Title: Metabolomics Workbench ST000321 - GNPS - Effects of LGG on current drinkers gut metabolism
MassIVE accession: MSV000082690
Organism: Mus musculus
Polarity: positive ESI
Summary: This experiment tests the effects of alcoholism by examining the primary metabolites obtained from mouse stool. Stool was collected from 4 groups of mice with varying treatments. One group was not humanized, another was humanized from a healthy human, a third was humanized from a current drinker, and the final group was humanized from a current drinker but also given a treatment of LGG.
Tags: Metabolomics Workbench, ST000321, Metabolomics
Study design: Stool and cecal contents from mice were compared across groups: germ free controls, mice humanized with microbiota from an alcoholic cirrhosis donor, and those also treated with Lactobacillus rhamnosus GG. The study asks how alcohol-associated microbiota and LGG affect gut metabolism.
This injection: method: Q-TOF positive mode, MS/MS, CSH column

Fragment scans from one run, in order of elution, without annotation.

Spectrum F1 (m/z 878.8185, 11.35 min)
- 67.9061 (3)
- 109.1002 (4)
- 113.0886 (3)
- 175.1323 (5)
- 239.2295 (4)
- 256.0298 (3)
- 500.8524 (4)
- 549.5008 (7)
- 551.5145 (21)
- 577.5204 (91)
- 578.5259 (6)
- 579.5291 (92)
- 579.7545 (4)
- 580.5334 (8)
- 605.5477 (100)
- 606.5575 (10)
- 878.8193 (5)

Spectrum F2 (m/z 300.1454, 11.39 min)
- 45.0348 (5)
- 87.0659 (5)
- 91.0540 (3)
- 93.0606 (11)
- 106.0642 (91)
- 106.0961 (9)
- 151.0215 (3)
- 165.0322 (11)
- 167.1087 (4)
- 208.0590 (3)
- 241.0992 (5)
- 252.0823 (4)
- 264.1175 (13)
- 270.1000 (7)
- 282.1208 (14)
- 300.1454 (100)

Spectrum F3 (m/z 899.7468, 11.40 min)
- 85.1008 (3)
- 95.0825 (13)
- 125.0759 (3)
- 194.1481 (3)
- 277.7505 (2)
- 317.3807 (2)
- 395.2656 (2)
- 407.2661 (2)
- 470.7044 (2)
- 481.7445 (2)
- 486.7284 (4)
- 580.3497 (2)
- 600.5289 (4)
- 603.5418 (4)
- 617.5406 (2)
- 749.1472 (2)
- 817.0772 (3)
- 899.7505 (100)

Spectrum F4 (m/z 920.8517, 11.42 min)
- 50.0692 (5)
- 59.0612 (100)
- 60.0801 (19)
- 147.8795 (10)
- 210.2368 (3)
- 853.2242 (6)

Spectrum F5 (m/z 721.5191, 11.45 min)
- 59.0600 (100)
- 91.8935 (4)
- 232.1586 (3)
- 276.7205 (4)
- 326.0866 (3)
- 347.2773 (5)
- 397.2734 (17)
- 397.4384 (4)
- 533.3808 (4)
- 563.7680 (5)
- 700.8920 (6)

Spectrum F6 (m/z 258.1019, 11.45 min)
- 45.0579 (9)
- 55.0533 (4)
- 78.0350 (18)
- 93.0550 (9)
- 106.0641 (100)
- 106.1139 (6)
- 150.0308 (3)
- 186.0616 (28)
- 200.0303 (5)
- 222.0817 (3)
- 240.0927 (8)

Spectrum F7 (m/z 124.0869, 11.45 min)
- 80.0442 (37)
- 80.1003 (13)
- 81.0548 (45)
- 83.0605 (100)
- 83.1068 (17)
- 105.0279 (11)
- 121.8620 (11)

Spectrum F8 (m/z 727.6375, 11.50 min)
- 63.0641 (6)
- 111.1167 (3)
- 162.9887 (5)
- 243.0738 (8)
- 243.1184 (3)
- 294.8799 (3)
- 340.2813 (4)
- 361.3074 (8)
- 362.3684 (3)
- 384.3894 (3)
- 396.7597 (3)
- 409.2387 (3)
- 616.8275 (3)
- 658.2231 (3)
- 686.4493 (6)
- 686.5705 (3)
- 710.5056 (4)
- 727.6351 (100)

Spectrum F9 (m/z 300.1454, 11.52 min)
- 45.0350 (2)
- 55.0515 (4)
- 57.0812 (2)
- 59.0330 (4)
- 89.0561 (3)
- 92.0476 (6)
- 93.0574 (7)
- 105.0333 (3)
- 106.0632 (56)
- 131.1275 (2)
- 165.0435 (12)
- 165.0732 (5)
- 175.1977 (2)
- 214.2092 (2)
- 246.9475 (2)
- 282.1287 (5)
- 282.1873 (3)
- 300.1423 (100)

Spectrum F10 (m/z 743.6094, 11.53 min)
- 150.8573 (84)
- 246.9128 (29)
- 267.3371 (38)
- 275.2848 (33)
- 402.8206 (82)
- 402.9422 (34)
- 445.5088 (32)
- 451.2394 (70)
- 497.6579 (70)
- 519.9088 (62)
- 539.8214 (29)
- 557.9866 (52)
- 603.5483 (95)
- 657.3293 (52)
- 685.6060 (100)
- 687.9704 (45)
- 699.6038 (55)
- 700.0699 (32)

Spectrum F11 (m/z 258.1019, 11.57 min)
- 44.9128 (7)
- 83.0895 (12)
- 90.0018 (4)
- 93.0584 (14)
- 106.0630 (100)
- 106.1208 (6)
- 148.9832 (8)
- 168.0447 (10)
- 186.0518 (21)
- 186.0874 (10)
- 190.0793 (4)
- 222.0755 (12)
- 222.1311 (4)
- 224.0556 (11)
- 233.7885 (5)
- 240.0835 (40)
- 240.1267 (12)
- 258.1043 (70)

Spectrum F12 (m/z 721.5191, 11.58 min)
- 59.0604 (100)
- 259.0945 (4)
- 312.8353 (4)
- 327.0406 (4)
- 347.3117 (7)
- 397.2821 (22)
- 421.2006 (3)
- 607.3771 (4)

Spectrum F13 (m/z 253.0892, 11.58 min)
- 53.9068 (3)
- 59.0615 (60)
- 88.9365 (5)
- 89.9691 (3)
- 102.0642 (5)
- 116.9665 (100)
- 116.9947 (13)
- 117.9100 (3)
- 142.9341 (5)
- 142.9827 (4)
- 185.1981 (3)
- 228.2600 (3)

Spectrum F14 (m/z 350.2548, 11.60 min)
- 59.0305 (20)
- 87.0645 (100)
- 89.0592 (28)
- 115.0955 (33)
- 116.0940 (13)
- 117.0641 (39)
- 123.0891 (33)
- 143.0867 (79)
- 143.1372 (11)
- 156.0629 (15)
- 162.1250 (10)
- 171.1225 (55)
- 270.8616 (24)
- 270.9805 (13)
- 272.7154 (11)
- 277.8958 (13)
- 316.1460 (12)
- 346.2998 (12)

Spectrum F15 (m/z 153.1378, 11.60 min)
- 55.0549 (30)
- 75.8848 (9)
- 96.0697 (100)
- 109.0779 (17)
- 109.0999 (9)
- 110.0799 (32)
- 124.0941 (22)
- 124.1150 (17)
- 138.1045 (33)
- 143.9225 (9)
- 151.0307 (37)
- 153.1395 (62)

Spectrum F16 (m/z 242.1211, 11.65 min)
- 78.9819 (7)
- 80.0502 (3)
- 93.0570 (6)
- 97.9414 (5)
- 106.0644 (100)
- 132.0698 (4)
- 134.0325 (4)
- 150.0385 (8)
- 152.0485 (3)
- 168.0506 (10)
- 171.0323 (6)
- 171.0557 (3)
- 178.0672 (8)
- 185.0524 (4)
- 186.0602 (8)
- 198.0935 (5)
- 214.0926 (8)
- 242.1179 (16)

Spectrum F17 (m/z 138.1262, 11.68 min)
- 40.9978 (15)
- 45.0235 (14)
- 77.0436 (20)
- 79.0530 (100)
- 94.0683 (15)
- 95.0705 (21)
- 108.1074 (14)
- 121.9156 (14)
- 129.0312 (13)

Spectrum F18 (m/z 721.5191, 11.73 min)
- 59.0604 (100)
- 232.9006 (5)
- 397.2747 (19)
- 397.3315 (4)
- 556.7255 (4)

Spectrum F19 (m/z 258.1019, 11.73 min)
- 93.0004 (5)
- 93.0574 (45)
- 106.0660 (100)
- 123.8545 (16)
- 125.9893 (4)
- 134.9917 (11)
- 136.9952 (6)
- 140.1106 (8)
- 148.0560 (14)
- 151.0314 (10)
- 155.9391 (8)
- 168.0459 (4)
- 182.0640 (10)
- 186.0545 (35)
- 186.1017 (9)
- 199.0892 (19)
- 216.0798 (5)
- 228.1054 (5)

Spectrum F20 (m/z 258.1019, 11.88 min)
- 58.0628 (9)
- 93.0559 (35)
- 106.0668 (100)
- 112.8492 (8)
- 189.8259 (4)
- 207.1146 (4)
- 212.1127 (4)
- 222.0798 (11)
- 240.0970 (16)
- 258.1015 (52)

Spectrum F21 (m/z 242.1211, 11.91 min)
- 80.0463 (5)
- 85.0635 (4)
- 93.0573 (20)
- 99.0376 (4)
- 106.0641 (100)
- 106.1417 (3)
- 135.0488 (3)
- 150.0298 (3)
- 168.0401 (3)
- 242.1214 (34)

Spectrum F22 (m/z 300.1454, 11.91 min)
- 70.8810 (9)
- 71.0721 (7)
- 78.0281 (4)
- 80.0454 (16)
- 87.0635 (12)
- 92.0528 (11)
- 93.0562 (24)
- 106.0634 (98)
- 121.0065 (5)
- 147.0297 (13)
- 180.0845 (7)
- 198.0314 (4)
- 208.0608 (8)
- 236.0895 (4)
- 252.0832 (6)
- 258.0832 (4)
- 282.1359 (10)
- 300.1449 (100)

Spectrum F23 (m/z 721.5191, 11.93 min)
- 59.0604 (100)
- 78.1079 (3)
- 214.8041 (4)
- 299.2545 (9)
- 330.9275 (4)
- 352.7672 (4)
- 375.1594 (4)
- 378.7502 (4)
- 397.2764 (28)
- 496.5602 (3)
- 527.3530 (4)
- 543.2712 (5)
- 661.4761 (4)
- 703.5526 (9)

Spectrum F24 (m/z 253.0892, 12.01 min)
- 49.9785 (3)
- 59.0606 (100)
- 88.9363 (9)
- 108.9249 (29)
- 108.9546 (4)
- 113.9754 (3)
- 114.9476 (25)
- 116.9668 (31)
- 129.8544 (3)
- 148.0693 (6)
- 197.8457 (3)
- 199.8385 (4)
- 213.2434 (4)
- 221.1830 (3)
- 224.9792 (8)

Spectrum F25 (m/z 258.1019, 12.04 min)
- 45.0394 (8)
- 59.0579 (13)
- 59.0827 (5)
- 67.9292 (3)
- 73.0465 (8)
- 80.0445 (26)
- 80.0684 (5)
- 93.0571 (65)
- 93.1044 (4)
- 106.0646 (100)
- 168.0564 (7)
- 175.1000 (12)
- 184.0393 (6)
- 184.0729 (6)
- 205.0428 (6)
- 205.0945 (3)
- 240.0885 (29)
- 240.1908 (3)

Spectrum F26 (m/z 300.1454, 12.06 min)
- 45.0413 (5)
- 84.0768 (3)
- 93.0601 (12)
- 106.0668 (74)
- 106.1241 (4)
- 107.0874 (6)
- 109.1054 (7)
- 147.0550 (4)
- 162.0708 (3)
- 165.0378 (4)
- 208.0574 (11)
- 236.0864 (5)
- 242.1055 (7)
- 254.1075 (4)
- 264.1183 (4)
- 264.1480 (3)
- 282.1367 (15)
- 300.1477 (100)

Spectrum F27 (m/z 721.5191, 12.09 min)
- 59.0609 (100)
- 59.9719 (5)
- 154.1213 (9)
- 182.9717 (3)
- 217.1835 (7)
- 397.2738 (15)
- 417.2963 (3)
- 485.8972 (5)
- 521.3240 (3)
- 578.8010 (4)
- 598.1898 (5)
- 663.4444 (4)

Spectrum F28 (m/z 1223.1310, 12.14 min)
- 93.0652 (52)
- 97.1054 (24)
- 123.9217 (18)
- 132.0864 (17)
- 135.1234 (19)
- 298.2511 (16)
- 298.2885 (18)
- 350.2555 (21)
- 578.5799 (100)
- 578.7556 (17)
- 592.5471 (37)
- 610.5630 (28)
- 611.5665 (23)
- 612.5817 (19)
- 649.1519 (19)
- 1082.0829 (20)
- 1137.0045 (17)
- 1155.6154 (30)

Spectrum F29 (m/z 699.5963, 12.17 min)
- 57.0711 (20)
- 71.0867 (84)
- 85.1057 (26)
- 97.0972 (22)
- 99.1232 (20)
- 105.0003 (100)
- 109.0975 (21)
- 111.1186 (58)
- 123.0039 (22)
- 125.1245 (29)
- 141.1638 (48)
- 197.2305 (29)
- 269.1481 (19)
- 357.2773 (28)
- 375.2840 (27)
- 429.3196 (21)
- 566.5640 (28)
- 699.5980 (32)

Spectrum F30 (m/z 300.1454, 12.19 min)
- 59.0635 (5)
- 67.0496 (3)
- 87.0624 (8)
- 89.0581 (7)
- 93.0581 (34)
- 93.0939 (4)
- 106.0657 (41)
- 107.0740 (10)
- 133.0846 (5)
- 147.0321 (4)
- 149.0406 (4)
- 165.0399 (5)
- 208.0580 (4)
- 252.0799 (10)
- 258.0856 (5)
- 270.0988 (6)
- 282.1256 (12)
- 300.1460 (100)
